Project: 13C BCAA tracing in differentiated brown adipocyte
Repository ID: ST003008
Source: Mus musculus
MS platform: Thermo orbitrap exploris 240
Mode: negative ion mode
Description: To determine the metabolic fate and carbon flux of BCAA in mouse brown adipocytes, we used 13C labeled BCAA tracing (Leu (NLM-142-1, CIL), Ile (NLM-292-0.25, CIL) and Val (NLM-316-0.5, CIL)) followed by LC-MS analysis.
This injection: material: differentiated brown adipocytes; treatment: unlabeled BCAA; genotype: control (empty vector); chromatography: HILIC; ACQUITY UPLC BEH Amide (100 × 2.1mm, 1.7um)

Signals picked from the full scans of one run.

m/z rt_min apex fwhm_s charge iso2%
271.0592 2.25 1.4e5 15 - -
122.9781 2.25 1.2e5 10 - -
294.1197 2.25 8.8e4 16 - -
253.0001 2.26 3.9e5 8 - -
171.9966 2.26 3.2e5 9 - -
364.9827 2.26 1.5e5 6 - -
96.9600 2.26 1.4e5 9 - -
399.0714 2.27 2.3e5 8 - -
147.0452 2.27 1.4e5 22 - -
151.0580 2.27 1.3e5 14 - -
289.0930 2.27 9.6e4 18 - -
351.2205 2.27 9.3e4 19 - -
255.9746 2.29 7.7e5 13 - -
261.0382 2.29 6.1e5 21 - -
191.0133 2.29 4.2e5 10 - -
315.0159 2.29 2.5e5 11 - -
202.0886 2.29 1.6e5 21 - -
228.9555 2.29 1.5e5 10 - -
271.9487 2.29 1.3e5 13 - -
371.0858 2.29 9.4e4 13 - -
292.0674 2.29 9.2e4 12 - -
235.0824 2.30 2.8e5 16 - -
143.9915 2.30 2.2e5 20 - -
235.9738 2.30 1.1e5 21 - -
168.9894 2.30 8.2e4 27 - -
373.0208 2.30 8.2e4 11 - -
179.9890 2.32 5.6e5 65 - -
300.0809 2.32 1.8e5 18 - -
509.2887 2.32 1.6e5 30 1 -
340.9516 2.32 1.3e5 12 - -
381.0590 2.32 9.9e4 13 - -
201.0173 2.32 9.9e4 22 - -
198.9804 2.32 7.9e4 10 - -
264.0475 2.33 6.9e5 14 - -
227.0603 2.33 8.5e4 12 - -
407.1095 2.35 8.9e5 14 1 -
87.0451 2.35 2.2e5 5 - -
266.0447 2.35 2.1e5 14 - -
393.1301 2.35 1.6e5 10 - -
180.9852 2.35 1.5e5 18 - -
